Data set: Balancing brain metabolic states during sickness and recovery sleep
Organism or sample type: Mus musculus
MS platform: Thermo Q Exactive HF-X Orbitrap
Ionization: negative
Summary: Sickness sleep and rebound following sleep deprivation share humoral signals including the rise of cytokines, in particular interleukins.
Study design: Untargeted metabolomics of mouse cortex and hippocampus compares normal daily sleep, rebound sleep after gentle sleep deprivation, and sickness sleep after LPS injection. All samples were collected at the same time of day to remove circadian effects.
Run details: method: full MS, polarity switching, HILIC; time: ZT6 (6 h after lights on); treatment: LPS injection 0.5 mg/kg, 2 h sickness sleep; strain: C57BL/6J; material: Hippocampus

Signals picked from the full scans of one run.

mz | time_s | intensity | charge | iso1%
824.7265 | 960 | 4.4e5 | - | -
744.7435 | 960 | 4.1e5 | - | -
368.3836 | 960 | 4.0e5 | 2 | 44
627.7879 | 960 | 3.9e5 | - | -
453.8499 | 960 | 3.7e5 | - | -
612.1175 | 960 | 3.6e5 | - | -
738.7574 | 960 | 3.0e5 | - | -
184.9678 | 961 | 3.9e6 | - | -
268.9243 | 961 | 3.5e6 | 1 | 3
218.9204 | 961 | 3.2e6 | - | -
140.9780 | 961 | 2.5e6 | - | -
129.0920 | 961 | 2.3e6 | - | -
96.9882 | 961 | 2.2e6 | - | -
236.9310 | 961 | 2.1e6 | - | -
80.0117 | 961 | 2.0e6 | - | -
206.9498 | 961 | 1.7e6 | - | -
145.9834 | 961 | 7.3e5 | - | -
532.8138 | 961 | 5.1e5 | - | -
685.7749 | 961 | 3.9e5 | - | -
642.7787 | 961 | 3.7e5 | - | -
348.3873 | 961 | 3.0e5 | 2 | 60
204.9131 | 962 | 1.7e6 | - | -
128.0352 | 963 | 3.7e6 | - | -
87.0451 | 963 | 2.8e6 | - | -
454.8326 | 963 | 6.5e5 | - | -
593.7829 | 963 | 4.5e5 | - | -
646.7648 | 963 | 4.2e5 | - | -
566.7820 | 963 | 3.8e5 | - | -
560.7971 | 963 | 3.7e5 | - | -
699.7479 | 963 | 2.9e5 | - | -
408.8545 | 964 | 1.1e6 | - | -
434.8363 | 964 | 9.8e5 | - | -
355.8725 | 964 | 9.4e5 | - | -
401.8504 | 964 | 9.4e5 | - | -
487.8184 | 964 | 8.0e5 | - | -
381.8542 | 964 | 7.1e5 | - | -
375.8687 | 964 | 6.8e5 | - | -
513.8001 | 964 | 5.2e5 | - | -
407.8357 | 964 | 4.8e5 | - | -
460.8180 | 964 | 4.3e5 | - | -
480.8141 | 964 | 4.0e5 | - | -
628.7705 | 964 | 3.6e5 | - | -
619.7647 | 964 | 3.6e5 | - | -
533.7964 | 964 | 3.6e5 | - | -
507.8148 | 964 | 3.1e5 | - | -
101.0607 | 965 | 3.8e6 | - | -
138.9414 | 965 | 3.2e6 | - | -
416.8417 | 965 | 2.2e6 | - | -
350.8699 | 965 | 1.9e6 | - | -
456.8343 | 965 | 7.4e5 | - | -
442.8232 | 965 | 5.9e5 | - | -
522.8060 | 965 | 5.6e5 | - | -
409.8375 | 965 | 5.4e5 | - | -
574.7693 | 965 | 5.0e5 | - | -
486.8154 | 965 | 4.8e5 | - | -
552.7874 | 965 | 4.4e5 | - | -
363.8595 | 965 | 3.8e5 | - | -
389.8413 | 965 | 3.7e5 | - | -
495.8057 | 965 | 3.5e5 | - | -
396.8447 | 965 | 3.4e5 | - | -
462.8197 | 965 | 3.4e5 | - | -
680.7334 | 965 | 3.3e5 | - | -
244.9056 | 967 | 3.4e6 | - | -
78.9590 | 967 | 3.1e6 | - | -
310.8774 | 967 | 2.5e6 | - | -
340.8585 | 967 | 8.1e5 | - | -
380.8511 | 967 | 7.5e5 | - | -
446.8229 | 967 | 6.3e5 | - | -
472.8083 | 967 | 5.0e5 | - | -
468.8046 | 967 | 4.9e5 | - | -
450.8104 | 967 | 4.0e5 | - | -
538.7801 | 967 | 3.6e5 | 1 | 38
156.9514 | 967 | 3.4e5 | - | -
424.8287 | 967 | 3.3e5 | - | -
590.7435 | 967 | 2.9e5 | - | -
121.0294 | 968 | 3.5e6 | - | -
178.9339 | 968 | 1.8e6 | - | -
274.8870 | 968 | 1.4e6 | - | -
366.8437 | 968 | 1.2e6 | - | -
432.8155 | 968 | 1.2e6 | - | -
174.9530 | 968 | 5.4e5 | - | -
174.9523 | 968 | 4.9e5 | - | -
462.7971 | 968 | 4.2e5 | - | -
484.7787 | 968 | 4.2e5 | - | -
314.8793 | 968 | 3.6e5 | - | -
568.7612 | 968 | 3.4e5 | - | -
488.7819 | 968 | 3.3e5 | - | -
502.7896 | 968 | 3.2e5 | - | -
252.9049 | 968 | 2.9e5 | - | -
584.7356 | 968 | 2.8e5 | - | -
260.8796 | 969 | 2.4e6 | - | -
326.8513 | 969 | 1.7e6 | - | -
234.8944 | 969 | 1.4e6 | - | -
448.7896 | 969 | 8.6e5 | - | -
382.8179 | 969 | 8.6e5 | - | -
396.8249 | 969 | 6.6e5 | - | -
356.8326 | 969 | 5.6e5 | - | -
296.8946 | 969 | 3.9e5 | - | -
262.8777 | 969 | 3.2e5 | - | -
304.8694 | 969 | 3.0e5 | - | -
478.7707 | 969 | 2.9e5 | - | -
182.9312 | 970 | 3.0e6 | - | -
342.8252 | 970 | 1.5e6 | - | -
200.9418 | 970 | 7.2e5 | - | -
464.7636 | 970 | 6.9e5 | - | -
174.9615 | 970 | 4.3e5 | - | -
412.7990 | 970 | 4.0e5 | - | -
140.9395 | 970 | 3.5e5 | - | -
290.8609 | 971 | 9.1e5 | - | -
398.7916 | 971 | 6.9e5 | - | -
480.7375 | 971 | 6.5e5 | - | -
372.8064 | 971 | 5.8e5 | - | -
494.7447 | 971 | 3.6e5 | - | -
276.8534 | 972 | 2.6e6 | - | -
320.8432 | 972 | 6.9e5 | - | -
278.8516 | 972 | 5.4e5 | - | -
360.7974 | 972 | 4.5e5 | - | -
194.9079 | 972 | 3.9e5 | - | -
428.7729 | 972 | 3.8e5 | - | -
138.0195 | 973 | 3.4e6 | - | -
358.7992 | 973 | 1.8e6 | - | -
84.0090 | 973 | 1.6e6 | - | -
414.7657 | 973 | 9.0e5 | - | -
496.7115 | 973 | 7.4e5 | - | -
510.7184 | 973 | 3.6e5 | - | -
416.7637 | 973 | 3.2e5 | - | -
498.7094 | 973 | 3.1e5 | - | -
183.9651 | 974 | 3.8e5 | - | -
78.9590 | 976 | 2.8e6 | - | -
141.9735 | 976 | 6.8e5 | - | -
97.9837 | 976 | 3.7e5 | - | -
240.8573 | 976 | 3.1e5 | - | -
250.8683 | 977 | 2.8e6 | - | -
177.9312 | 977 | 1.3e6 | - | -
312.8687 | 977 | 1.3e6 | - | -
216.9156 | 977 | 1.3e6 | - | -
398.8175 | 977 | 5.5e5 | - | -
254.8716 | 977 | 5.4e5 | - | -
119.0015 | 977 | 5.3e5 | - | -
474.7294 | 977 | 5.2e5 | - | -
568.6523 | 977 | 4.2e5 | - | -
172.9259 | 977 | 3.9e5 | - | -
252.8664 | 977 | 3.8e5 | - | -
210.8818 | 977 | 3.5e5 | - | -
614.6399 | 977 | 3.1e5 | - | -
115.0763 | 978 | 4.4e6 | - | -
374.7730 | 978 | 4.0e6 | 1 | 4
336.8173 | 978 | 3.3e6 | 1 | 3
260.9054 | 978 | 2.7e6 | 1 | 5
430.7394 | 978 | 2.1e6 | - | -
512.6852 | 978 | 1.6e6 | - | -
298.8613 | 978 | 1.1e6 | - | -
436.7734 | 978 | 1.1e6 | - | -
432.7374 | 978 | 8.4e5 | - | -
514.6830 | 978 | 8.1e5 | - | -
74.9677 | 978 | 5.4e5 | - | -
438.7714 | 978 | 3.8e5 | - | -
650.5981 | 978 | 3.6e5 | 1 | 30
536.7298 | 978 | 3.6e5 | - | -
121.0293 | 979 | 3.5e6 | - | -
160.9323 | 979 | 2.9e5 | - | -
160.9532 | 979 | 2.9e5 | - | -
94.9902 | 980 | 2.4e6 | - | -
612.6418 | 980 | 4.8e5 | 1 | 21
128.0352 | 981 | 3.6e6 | - | -
112.0515 | 981 | 1.4e6 | - | -
664.6052 | 981 | 3.1e5 | - | -
444.7468 | 982 | 7.7e5 | - | -
528.6905 | 982 | 3.5e5 | - | -
566.6463 | 982 | 3.0e5 | - | -
350.8245 | 983 | 9.8e5 | - | -
526.6925 | 983 | 6.3e5 | - | -
564.6486 | 983 | 4.9e5 | - | -
157.1232 | 985 | 3.7e6 | - | -
128.0351 | 985 | 3.6e6 | - | -
306.8347 | 985 | 1.8e6 | - | -
388.7804 | 985 | 1.2e6 | - | -
102.0559 | 985 | 5.3e5 | - | -
450.7809 | 985 | 4.5e5 | - | -
488.7367 | 985 | 4.4e5 | - | -
390.7785 | 985 | 3.7e5 | - | -
626.6492 | 985 | 3.0e5 | - | -
143.1075 | 986 | 2.8e6 | - | -
96.9695 | 986 | 1.5e6 | - | -
308.8328 | 986 | 4.2e5 | - | -
640.6568 | 986 | 2.8e5 | - | -
540.6999 | 987 | 5.1e5 | 1 | 42
464.7399 | 987 | 3.4e5 | - | -
502.7440 | 988 | 1.0e6 | 1 | 13
483.7662 | 988 | 3.1e5 | - | -
464.7879 | 989 | 1.8e6 | 1 | 7
174.9517 | 989 | 7.0e5 | - | -
678.7085 | 989 | 3.9e5 | - | -
716.6647 | 989 | 2.9e5 | - | -
640.7526 | 990 | 5.1e5 | - | -
486.7701 | 990 | 3.9e5 | - | -
426.8320 | 991 | 1.7e6 | - | -
84.0090 | 991 | 1.4e6 | - | -
174.9746 | 991 | 6.8e5 | - | -
662.7350 | 991 | 3.0e5 | - | -
448.8142 | 993 | 8.0e5 | - | -
388.8763 | 994 | 2.2e6 | 1 | 3
96.9695 | 994 | 1.7e6 | - | -
602.7965 | 994 | 9.0e5 | - | -
234.8943 | 994 | 6.8e5 | - | -
116.9284 | 994 | 6.2e5 | - | -
624.7785 | 994 | 4.3e5 | - | -
157.1232 | 995 | 3.7e6 | - | -
128.0352 | 995 | 3.5e6 | - | -
94.9902 | 995 | 2.4e6 | - | -
166.9935 | 995 | 1.3e6 | - | -
410.8581 | 995 | 1.0e6 | - | -
174.9525 | 995 | 8.5e5 | - | -
586.8224 | 995 | 7.4e5 | - | -
101.0607 | 996 | 3.4e6 | - | -
73.0294 | 997 | 1.8e6 | - | -
106.0409 | 997 | 3.8e5 | - | -
196.9384 | 999 | 3.5e6 | 1 | 2
101.0606 | 1000 | 4.0e6 | - | -
78.9590 | 1000 | 3.3e6 | - | -
96.9694 | 1000 | 1.8e6 | - | -
564.8403 | 1000 | 1.6e6 | 1 | 5
570.8483 | 1000 | 4.3e5 | - | -
740.8053 | 1000 | 3.3e5 | - | -
394.8842 | 1002 | 4.2e5 | - | -
112.0515 | 1003 | 1.5e6 | - | -
89.0243 | 1003 | 9.9e5 | - | -
174.9397 | 1005 | 4.9e5 | - | -
219.1752 | 1007 | 3.0e6 | - | -
129.0919 | 1007 | 2.5e6 | - | -
166.9935 | 1007 | 1.4e6 | - | -
101.0606 | 1008 | 4.3e6 | - | -
93.0344 | 1008 | 3.9e6 | - | -
138.0195 | 1008 | 3.7e6 | - | -
73.0294 | 1008 | 1.9e6 | - | -
191.0196 | 1008 | 5.3e5 | - | -
121.0293 | 1009 | 3.9e6 | - | -
174.9622 | 1009 | 4.7e5 | - | -
84.0090 | 1011 | 1.7e6 | 1 | 4
174.9377 | 1011 | 9.2e5 | - | -
174.9520 | 1011 | 8.7e5 | - | -
157.1232 | 1013 | 4.0e6 | - | -
73.0294 | 1013 | 1.7e6 | - | -
174.9747 | 1013 | 9.9e5 | - | -
143.1075 | 1014 | 3.2e6 | - | -
372.9022 | 1014 | 2.6e6 | - | -
94.9900 | 1014 | 2.2e6 | - | -
174.9729 | 1014 | 3.3e5 | - | -
175.9597 | 1015 | 1.5e6 | - | -
212.9124 | 1017 | 2.0e6 | - | -
112.0515 | 1018 | 1.5e6 | - | -
724.8327 | 1018 | 4.0e5 | - | -
128.0352 | 1020 | 3.7e6 | - | -
87.0450 | 1020 | 3.2e6 | - | -
129.0919 | 1020 | 2.4e6 | - | -
548.8663 | 1020 | 2.0e6 | - | -
84.0090 | 1020 | 1.5e6 | - | -
272.9239 | 1020 | 9.1e5 | - | -
256.8712 | 1020 | 3.9e5 | - | -
138.0195 | 1021 | 3.8e6 | - | -
96.9695 | 1021 | 1.8e6 | - | -
275.8817 | 1021 | 8.9e5 | 1 | 16
116.9284 | 1021 | 7.9e5 | - | -
332.9099 | 1021 | 4.2e5 | - | -
272.8873 | 1021 | 3.9e5 | - | -
73.0294 | 1022 | 1.9e6 | - | -
219.1752 | 1023 | 3.1e6 | - | -
112.0515 | 1023 | 1.4e6 | - | -
156.9614 | 1023 | 3.0e5 | - | -
121.0293 | 1024 | 4.0e6 | - | -
143.1076 | 1024 | 3.2e6 | - | -
174.9610 | 1024 | 1.0e6 | - | -
174.9635 | 1024 | 3.7e5 | - | -
174.9372 | 1026 | 9.1e5 | - | -
78.9589 | 1029 | 3.0e6 | - | -
174.9748 | 1029 | 9.0e5 | - | -
176.9606 | 1030 | 1.6e6 | - | -
158.9502 | 1030 | 4.0e5 | - | -
106.0409 | 1030 | 3.9e5 | - | -
196.9384 | 1031 | 3.0e6 | - | -
174.9359 | 1032 | 3.8e5 | - | -
156.9616 | 1032 | 2.9e5 | - | -
94.9902 | 1033 | 2.5e6 | - | -
143.1076 | 1034 | 3.1e6 | - | -
176.9606 | 1034 | 1.7e6 | - | -
174.9528 | 1034 | 8.8e5 | - | -
219.1752 | 1035 | 3.3e6 | - | -
87.0450 | 1035 | 3.0e6 | - | -
129.0919 | 1037 | 2.6e6 | - | -
121.0293 | 1038 | 4.0e6 | - | -
93.0344 | 1038 | 3.8e6 | - | -
89.0243 | 1038 | 9.5e5 | - | -
128.0352 | 1039 | 4.2e6 | - | -
212.9124 | 1039 | 1.1e6 | - | -
238.8915 | 1039 | 8.5e5 | - | -
73.0294 | 1040 | 2.0e6 | - | -
112.0515 | 1040 | 1.6e6 | - | -
84.0090 | 1040 | 1.4e6 | - | -
171.1390 | 1041 | 1.5e6 | - | -
93.0012 | 1044 | 8.8e5 | - | -
358.9062 | 1044 | 5.4e5 | - | -
350.9098 | 1044 | 2.9e5 | - | -
121.0294 | 1046 | 4.0e6 | - | -
89.0243 | 1046 | 1.0e6 | - | -
87.7311 | 1046 | 3.5e5 | - | -
156.9423 | 1046 | 3.0e5 | - | -
101.0607 | 1047 | 4.2e6 | - | -
128.0352 | 1047 | 3.5e6 | - | -
94.9902 | 1047 | 2.4e6 | - | -
138.0195 | 1048 | 3.8e6 | - | -
174.9377 | 1048 | 9.5e5 | - | -
527.8879 | 1048 | 3.0e5 | - | -
93.0345 | 1049 | 4.1e6 | - | -
87.0451 | 1049 | 3.2e6 | - | -
73.0294 | 1049 | 1.9e6 | - | -
801.8222 | 1049 | 3.0e5 | - | -
528.8886 | 1049 | 2.9e5 | - | -
352.9245 | 1050 | 9.4e5 | - | -
96.9695 | 1052 | 1.9e6 | - | -
128.0352 | 1053 | 3.8e6 | - | -
94.9908 | 1053 | 2.3e6 | - | -
174.9523 | 1053 | 1.1e6 | - | -
93.0012 | 1053 | 8.7e5 | - | -
174.9623 | 1055 | 4.6e5 | - | -
138.0195 | 1056 | 3.7e6 | - | -
219.1752 | 1056 | 3.3e6 | - | -
84.0090 | 1056 | 1.4e6 | - | -
351.9237 | 1056 | 9.4e5 | - | -
87.0450 | 1057 | 3.3e6 | - | -
96.9695 | 1057 | 1.8e6 | - | -
392.8766 | 1057 | 1.4e6 | - | -
216.9251 | 1057 | 6.8e5 | - | -
89.0243 | 1058 | 1.1e6 | - | -
174.9635 | 1058 | 3.0e5 | - | -
171.1390 | 1059 | 1.3e6 | - | -
196.9385 | 1060 | 2.6e6 | - | -
128.0352 | 1061 | 3.6e6 | - | -
143.1076 | 1062 | 3.3e6 | - | -
121.0293 | 1064 | 3.9e6 | - | -
219.1752 | 1068 | 3.3e6 | - | -
129.0919 | 1068 | 2.4e6 | - | -
84.0090 | 1068 | 1.4e6 | - | -
166.9935 | 1068 | 1.4e6 | - | -
121.0293 | 1069 | 4.1e6 | - | -
128.0351 | 1069 | 3.5e6 | - | -
78.9590 | 1069 | 3.1e6 | - | -
73.0294 | 1069 | 1.9e6 | - | -
548.8540 | 1069 | 4.2e5 | - | -
196.9384 | 1070 | 2.3e6 | - | -
112.0515 | 1071 | 1.3e6 | - | -
89.0243 | 1071 | 9.3e5 | - | -
174.9374 | 1071 | 8.7e5 | - | -
143.1075 | 1073 | 3.2e6 | - | -
214.9365 | 1073 | 1.1e6 | - | -
115.0399 | 1073 | 9.3e5 | - | -
93.0344 | 1074 | 3.9e6 | - | -
129.0919 | 1074 | 2.4e6 | - | -
96.9695 | 1074 | 1.9e6 | - | -
156.9305 | 1074 | 3.0e5 | - | -
157.1231 | 1076 | 4.3e6 | - | -
101.0606 | 1077 | 4.1e6 | - | -
87.0450 | 1077 | 3.1e6 | - | -
89.0243 | 1077 | 9.8e5 | - | -
78.9590 | 1079 | 3.2e6 | - | -
73.0294 | 1079 | 2.0e6 | - | -
219.1752 | 1082 | 3.2e6 | - | -
157.1231 | 1083 | 4.1e6 | - | -
93.0344 | 1083 | 3.8e6 | - | -
138.0195 | 1083 | 3.6e6 | - | -
196.9384 | 1083 | 2.2e6 | - | -
166.9935 | 1083 | 1.2e6 | - | -
702.8491 | 1083 | 7.4e5 | - | -
121.0293 | 1085 | 3.9e6 | - | -
128.0351 | 1086 | 3.6e6 | - | -
726.7936 | 1086 | 1.3e6 | - | -
89.0243 | 1086 | 8.0e5 | - | -
878.8136 | 1086 | 3.1e5 | - | -
157.1232 | 1087 | 4.2e6 | - | -
112.0515 | 1088 | 1.4e6 | - | -
174.9750 | 1088 | 9.4e5 | - | -
174.9620 | 1088 | 6.2e5 | - | -
93.0012 | 1089 | 8.4e5 | - | -
106.0409 | 1089 | 4.1e5 | - | -
101.0606 | 1091 | 4.1e6 | - | -
87.0450 | 1091 | 3.2e6 | - | -
129.0919 | 1091 | 2.5e6 | - | -
93.0344 | 1092 | 3.9e6 | - | -
157.1232 | 1093 | 4.2e6 | - | -
121.0293 | 1093 | 4.1e6 | - | -
219.1752 | 1093 | 3.4e6 | - | -
94.9928 | 1094 | 5.2e5 | - | -
101.0606 | 1096 | 3.9e6 | - | -
129.0919 | 1096 | 2.4e6 | - | -
134.0470 | 1096 | 8.8e5 | - | -
128.0351 | 1097 | 3.5e6 | - | -
89.0243 | 1097 | 9.8e5 | - | -
157.1231 | 1100 | 4.4e6 | - | -
78.9589 | 1100 | 3.1e6 | - | -
73.0294 | 1100 | 2.0e6 | - | -
171.1389 | 1100 | 1.6e6 | - | -
